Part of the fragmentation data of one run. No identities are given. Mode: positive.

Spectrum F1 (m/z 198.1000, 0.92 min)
139.0702 100
138.0664 43
112.0588 4

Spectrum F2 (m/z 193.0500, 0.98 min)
193.0529 12
161.0269 14
147.0475 100
143.0163 7
97.0285 16
87.0264 6
84.0572 64

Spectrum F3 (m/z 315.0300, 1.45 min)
315.0323 100
273.0219 16
227.0167 65
199.0216 3
151.0619 6

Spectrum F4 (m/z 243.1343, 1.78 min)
198.1124 9
197.1289 78
179.0704 4
165.0552 4
132.1021 69
129.0656 19
86.0967 100
84.0447 64
83.0606 14
81.0703 4

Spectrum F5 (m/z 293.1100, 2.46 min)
293.1065 100
263.0962 37
262.0883 19
261.0804 3
252.0803 2
235.0538 2
222.0699 16

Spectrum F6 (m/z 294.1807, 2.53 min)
277.1552 23
260.1282 5
180.1021 51
120.0810 38
115.0868 100

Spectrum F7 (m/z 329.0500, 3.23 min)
329.0490 76
297.1534 9
287.0355 17
241.0323 100
225.0952 8
123.0797 7
120.0809 25

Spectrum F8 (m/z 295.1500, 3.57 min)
295.1517 100
237.1101 94
207.0995 4
196.0971 5
179.0704 4

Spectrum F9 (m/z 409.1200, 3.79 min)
409.1155 22
391.1102 22
377.0974 16
359.0872 19
349.1033 62
333.1074 13
331.0925 100
315.0968 25
313.0813 36
307.0923 11
303.0970 21
289.0817 24
285.0868 25
271.0718 8

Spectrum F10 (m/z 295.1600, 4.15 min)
295.1620 55
277.1042 17
249.1097 100
231.0999 7
207.0994 51
203.1063 4
191.0679 24
189.0898 8
180.1018 4
161.0959 5
120.0809 5
111.0055 7

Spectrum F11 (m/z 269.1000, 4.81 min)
269.0996 100
251.1271 10
209.1162 7
205.1219 8
195.0998 7
191.1066 10
191.0703 7
165.0915 12
123.0805 13
121.1014 9
121.0649 8
109.0653 8
107.0857 9
97.0650 7

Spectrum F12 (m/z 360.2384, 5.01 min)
360.2422 100
342.2292 17
233.1174 5
147.1169 6
145.1013 5
133.1014 5
120.0656 25
119.0856 7
111.0806 5
107.0857 7
105.0700 6
102.0550 65
93.0700 5
81.0702 6

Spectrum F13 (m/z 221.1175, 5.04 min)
221.1151 93
203.1059 60
179.1068 100
175.1121 89
161.0963 94
147.1169 27
147.0806 39
143.0857 24
133.1011 51
119.0855 43
113.0598 24
111.0441 34
109.0649 25
105.0701 36

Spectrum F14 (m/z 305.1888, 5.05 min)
305.1889 14
132.0843 100
84.0810 37

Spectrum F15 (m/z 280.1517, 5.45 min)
280.1537 100
271.2036 11
262.2175 41
262.1443 14
247.1331 92
229.1226 22
224.0921 10
220.0978 4
191.0706 51
173.1320 4
119.0856 7
105.0704 4
91.0545 4
81.0702 4

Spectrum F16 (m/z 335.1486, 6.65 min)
335.1467 100
293.1381 11
275.1276 17
235.1324 12
210.1493 20
198.1490 19
182.1542 16
175.0752 11
170.1538 18
123.0804 12
107.0857 12
100.1122 21
83.0858 16
83.0496 12

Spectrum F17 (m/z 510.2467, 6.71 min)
510.2487 9
492.2336 19
474.2220 13
431.1835 45
361.1379 20
351.2173 59
320.2230 9
295.1900 47
277.1797 100
249.1858 17
231.1739 8
203.1794 11
137.0598 46
111.0442 10

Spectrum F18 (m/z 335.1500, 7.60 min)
335.1463 100
317.2120 15
275.1263 13
151.0755 17
149.0964 17
145.1016 20
137.0964 13
131.0856 14
119.0858 18
109.0649 15
107.0858 21
93.0700 21
83.0857 14
81.0701 15

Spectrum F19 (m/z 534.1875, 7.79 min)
385.1040 24
367.0941 7
339.0977 26
307.0712 5
293.0920 5
249.0539 6
184.0736 100
162.0552 12
125.0002 5
104.1072 4
86.0966 12

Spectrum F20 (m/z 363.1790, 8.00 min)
363.1783 100
303.1585 8
279.1599 7
275.1629 8
238.0395 6
193.0838 6
179.0681 6
151.0754 6
149.0963 7
133.1013 6
123.0804 6
121.1014 3
109.0652 5
107.0856 6

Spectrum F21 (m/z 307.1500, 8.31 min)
307.1519 100
247.1306 61

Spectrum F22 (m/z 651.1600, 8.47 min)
651.1646 11
523.2521 100

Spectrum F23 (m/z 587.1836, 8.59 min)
587.1841 100
361.1691 6
305.1422 7
300.9897 14
287.1316 42
282.9793 32
264.9688 17
246.9581 5
201.0072 11
182.9965 6
162.9916 4
161.0123 9
144.9809 5
143.0017 7

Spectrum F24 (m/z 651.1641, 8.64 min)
651.1622 8
593.2021 9
523.2517 100

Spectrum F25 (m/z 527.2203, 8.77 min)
465.2029 100
465.1417 5
160.9977 35
149.0965 5

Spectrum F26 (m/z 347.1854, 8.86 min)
347.1834 100
287.1643 39
269.1537 48
245.1544 17
229.1221 20
227.1434 33
209.1327 22
191.1069 29
187.1118 11
179.0708 24
151.0756 16
137.0962 30
137.0600 11
109.1013 43

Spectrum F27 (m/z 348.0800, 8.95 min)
348.0753 6
325.0594 68
307.0484 100
287.0439 5
269.0332 87
251.0226 41
243.0540 29
225.0437 73
207.0333 7
197.0118 9
121.0176 5
103.0068 5
84.9598 15

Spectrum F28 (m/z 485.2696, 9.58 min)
485.2707 4
285.2422 67
201.0346 56
139.0155 100
98.9842 6
95.0856 7
85.1013 4

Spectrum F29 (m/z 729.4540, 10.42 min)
543.4420 7
187.0190 100
184.0736 9
124.9999 74
95.0856 4
89.0421 76
81.0701 4

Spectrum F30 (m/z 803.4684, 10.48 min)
617.4597 5
187.0190 93
184.0736 22
139.0155 4
125.0000 77
119.0856 4
98.9843 5
91.0543 6
89.0421 100

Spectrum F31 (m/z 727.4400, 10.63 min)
541.4249 6
187.0190 76
185.0771 14
184.0735 100
124.9999 65
89.0421 75
86.0966 12

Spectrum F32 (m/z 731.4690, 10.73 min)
545.4568 7
187.0190 100
184.0735 7
124.9999 73
95.0856 5
89.0421 76
81.0701 4

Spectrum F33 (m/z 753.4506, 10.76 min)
567.4395 11
187.0191 12
184.0736 11
146.9820 12
125.0001 9
89.0421 100

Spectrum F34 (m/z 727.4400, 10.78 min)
541.4253 8
187.0190 82
185.0771 16
184.0736 100
125.0000 68
91.0542 5
89.0421 82
86.0966 12

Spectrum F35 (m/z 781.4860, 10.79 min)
311.2575 5
285.2425 5
187.0190 100
184.0737 14
124.9999 71
95.0855 4
89.0421 78
81.0701 5

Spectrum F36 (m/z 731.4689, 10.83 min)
545.4568 7
187.0190 100
184.0736 7
125.0000 79
95.0856 5
89.0421 78
81.0701 5

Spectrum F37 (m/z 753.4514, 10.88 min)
567.4395 10
187.0191 24
184.0736 7
146.9819 13
125.0000 18
89.0421 100
86.0966 5

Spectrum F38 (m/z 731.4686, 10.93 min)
545.4573 9
187.0190 100
184.0736 7
125.0000 70
95.0856 4
89.0421 73
81.0701 4

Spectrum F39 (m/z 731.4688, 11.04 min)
545.4570 8
187.0191 100
184.0735 11
125.0000 73
95.0857 5
89.0421 79
81.0702 4

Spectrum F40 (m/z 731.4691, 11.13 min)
545.4566 7
187.0191 100
184.0737 9
125.0000 78
95.0856 5
89.0421 79

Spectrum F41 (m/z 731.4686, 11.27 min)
545.4541 7
187.0190 100
184.0740 11
125.0000 68
95.0855 5
89.0421 75
81.0700 5

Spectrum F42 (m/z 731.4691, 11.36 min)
545.4571 9
187.0191 100
184.0738 9
125.0000 64
89.0421 66
81.0701 5

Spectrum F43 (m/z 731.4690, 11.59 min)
545.4542 6
187.0190 100
184.0734 11
124.9999 67
95.0857 6
89.0421 72
81.0701 5

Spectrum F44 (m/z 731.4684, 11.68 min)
545.4542 8
187.0190 100
184.0740 12
125.0000 75
98.9844 4
95.0856 5
89.0421 83
81.0701 5

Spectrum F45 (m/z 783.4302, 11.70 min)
783.4310 100
555.2217 46
329.0277 16
288.9960 2
273.1799 5
270.9858 9
198.9653 2

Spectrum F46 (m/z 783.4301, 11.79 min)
783.4310 100
555.2216 53
329.0276 15
288.9965 2
273.1801 6
270.9858 10
198.9650 2

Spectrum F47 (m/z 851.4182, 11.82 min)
783.4313 100
555.2216 43
329.0284 12
273.1810 5
270.9860 9

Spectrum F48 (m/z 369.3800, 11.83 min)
369.3841 62
324.3262 100

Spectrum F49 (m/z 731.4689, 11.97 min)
731.4696 8
545.4577 6
187.0190 100
184.0741 14
125.0000 82
95.0857 6
89.0421 85

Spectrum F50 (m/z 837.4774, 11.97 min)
837.4780 100
603.4928 3
583.2523 34
581.2352 18
393.4677 2
329.0276 15
305.1107 3
270.9859 11
234.8209 2
198.9225 2

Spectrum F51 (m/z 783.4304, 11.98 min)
783.4315 100
555.2218 52
329.0278 15
288.9965 2
273.1804 6
270.9860 11

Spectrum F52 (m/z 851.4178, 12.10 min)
783.4315 100
555.2221 45
329.0280 13
273.1801 5
270.9862 8

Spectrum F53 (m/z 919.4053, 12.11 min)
783.4302 100
555.2203 45
329.0275 11
273.1805 4
270.9850 8
148.9260 8

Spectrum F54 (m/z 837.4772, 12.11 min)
837.4770 100
764.3380 3
583.2537 37
581.2393 20
329.0274 19
299.1961 4
288.9965 4
270.9850 11
88.8951 2
87.9275 2
82.9022 2

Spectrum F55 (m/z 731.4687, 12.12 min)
731.4651 10
545.4572 9
187.0189 100
184.0738 14
124.9999 79
95.0858 4
89.0421 82
81.0701 4

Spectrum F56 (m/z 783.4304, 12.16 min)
783.4311 100
555.2217 57
329.0277 17
288.9966 3
273.1802 7
270.9858 12

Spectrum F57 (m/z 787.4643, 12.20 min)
787.4598 13
577.2675 5
561.4501 100
551.2501 5
351.2523 12
325.2361 6

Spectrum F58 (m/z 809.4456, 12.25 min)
809.4467 100
581.2383 17
555.2217 30
329.0278 13
299.1961 3
288.9971 2
273.1821 2
270.9859 9

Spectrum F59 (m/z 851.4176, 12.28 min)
783.4309 100
555.2220 36
329.0282 11
270.9850 7

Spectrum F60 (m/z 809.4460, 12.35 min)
809.4464 100
581.2380 18
555.2217 33
329.0277 15
299.1958 4
288.9951 2
286.9813 1
273.1795 3
270.9859 10
198.9646 2

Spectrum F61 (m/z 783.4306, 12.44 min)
783.4311 100
555.2217 51
329.0277 15
288.9962 2
286.2458 2
285.2422 3
273.1797 6
270.9857 9

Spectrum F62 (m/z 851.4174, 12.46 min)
783.4316 100
555.2217 36
329.0275 10
270.9852 6

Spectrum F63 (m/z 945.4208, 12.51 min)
809.4463 100
581.2349 12
555.2228 25
345.0239 11
329.0268 5
270.9861 5
148.9262 5

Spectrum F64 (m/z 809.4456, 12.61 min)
809.4466 100
581.2375 20
555.2215 33
329.0277 20
299.1951 5
288.9966 3
286.9800 2
273.1800 3
270.9859 13
198.9649 3

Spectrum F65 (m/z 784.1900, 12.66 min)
784.1925 100
556.2253 58
555.2227 37
330.0324 7
329.0273 22
311.2560 2
288.9968 3
285.2415 3
273.1797 6
270.9855 17
198.9642 3

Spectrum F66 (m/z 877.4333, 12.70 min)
809.4462 100
581.2372 15
555.2221 27
329.0270 10
270.9854 7

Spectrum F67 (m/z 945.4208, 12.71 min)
809.4467 100
581.2393 13
555.2222 24
345.0237 11
329.0288 8
270.9868 8
148.9259 8

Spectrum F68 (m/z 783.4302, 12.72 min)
783.4310 100
555.2217 52
522.4601 3
329.0276 15
312.2618 2
311.2570 2
288.9969 3
286.2459 2
285.2420 3
273.1800 6
270.9859 11
198.9645 2

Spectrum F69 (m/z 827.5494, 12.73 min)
669.4182 100
625.3922 33
621.3591 23
595.3788 21
569.3315 34
541.2986 54
525.3021 21
511.2878 64
497.3083 36
451.2671 42
423.2732 52
339.1781 25
209.1145 12
109.1013 28

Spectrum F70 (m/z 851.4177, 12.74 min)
783.4312 100
555.2219 41
329.0282 11
270.9868 7

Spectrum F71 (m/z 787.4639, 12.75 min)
787.4632 10
577.2665 6
561.4497 100
351.2511 10
325.2352 6

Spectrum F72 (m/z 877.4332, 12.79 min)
809.4466 100
581.2364 13
555.2216 26
329.0276 12
270.9853 6

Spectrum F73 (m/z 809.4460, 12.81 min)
809.4464 100
581.2375 20
555.2216 34
329.0277 19
299.1953 4
288.9962 3
286.9811 2
273.1797 3
270.9859 12
198.9646 2
182.9701 1

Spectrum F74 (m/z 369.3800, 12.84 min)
369.3839 67
324.3261 100

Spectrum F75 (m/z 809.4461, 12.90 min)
809.4467 100
581.2374 21
555.2217 36
329.0279 17
299.1956 4
288.9959 3
286.9807 2
273.1806 3
270.9859 12
228.9747 2
198.9646 3

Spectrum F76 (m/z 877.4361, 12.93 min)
809.4472 100
629.2356 4
581.2369 19
575.1912 8
555.2214 28
329.0277 16
270.9857 11

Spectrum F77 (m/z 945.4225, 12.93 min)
877.4147 18
809.4473 100
581.2360 15
575.1915 6
555.2236 27
345.0227 8
329.0280 19
270.9856 8
148.9256 14

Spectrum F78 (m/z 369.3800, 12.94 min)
369.3839 56
324.3261 100

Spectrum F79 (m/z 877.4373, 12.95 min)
809.4467 100
629.2379 10
581.2383 15
575.1902 13
555.2220 24
329.0278 20
270.9861 14

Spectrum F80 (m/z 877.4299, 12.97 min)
809.4465 100
629.2362 11
581.2382 13
575.1904 17
555.2226 23
329.0277 21
270.9857 15

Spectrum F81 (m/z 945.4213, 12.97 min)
877.4176 53
809.4465 100
629.2378 9
581.2390 17
575.1865 14
555.2195 24
345.0219 4
329.0275 21
270.9849 17
148.9262 10

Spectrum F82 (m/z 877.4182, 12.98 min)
877.4156 64
809.4463 100
629.2376 14
581.2377 15
575.1904 25
555.2214 25
347.1964 6
329.0277 34
270.9857 19
198.9643 5

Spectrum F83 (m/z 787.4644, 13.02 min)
787.4644 10
577.2650 6
561.4498 100
351.2512 11
325.2354 7

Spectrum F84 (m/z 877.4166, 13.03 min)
877.4156 100
809.4468 90
629.2383 22
581.2371 14
575.1906 43
555.2220 23
347.1963 8
329.0278 44
293.1489 8
288.9974 5
286.9788 5
270.9857 26
228.9756 4
198.9647 8

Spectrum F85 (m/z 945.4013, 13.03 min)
877.4159 100
809.4468 75
629.2414 15
581.2362 11
575.1895 35
555.2211 20
345.0232 9
329.0279 25
288.9958 6
270.9857 17
148.9256 10

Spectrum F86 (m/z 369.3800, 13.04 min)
369.3839 60
324.3261 100

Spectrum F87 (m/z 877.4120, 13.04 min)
877.4160 100
809.4470 73
629.2379 23
581.2380 14
575.1905 49
555.2221 23
347.1962 9
329.0278 44
293.1486 7
288.9961 7
286.9803 5
270.9859 26
228.9753 4
198.9649 7

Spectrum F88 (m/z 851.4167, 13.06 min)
783.4316 38
555.2219 17
435.1891 6
329.0275 5
305.0005 5
286.9904 100
268.9798 5

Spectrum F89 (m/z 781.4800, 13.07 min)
713.3892 100
345.0234 4
198.9761 7
187.0191 62
125.0000 44
91.0378 4
89.0421 56

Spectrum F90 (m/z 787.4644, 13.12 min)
787.4595 11
577.2637 5
561.4497 100
351.2521 11
325.2356 7

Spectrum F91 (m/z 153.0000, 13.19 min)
140.9757 9
135.9703 14
129.9791 60
117.9597 25
112.0181 19
111.9685 100
106.9632 9
101.0113 10
100.0144 19
98.0074 47
97.0097 8
89.0021 85
88.9525 31
88.0044 13

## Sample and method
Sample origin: Pseudo-nitzschia galaxiae
MS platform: Q-Exactive
Study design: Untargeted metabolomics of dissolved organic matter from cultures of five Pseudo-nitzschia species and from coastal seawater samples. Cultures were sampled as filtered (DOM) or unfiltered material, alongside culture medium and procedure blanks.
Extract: unfiltered
Material: culture dissolved organic matter
Study: Pseudonitzschia Metabolomes
Keywords: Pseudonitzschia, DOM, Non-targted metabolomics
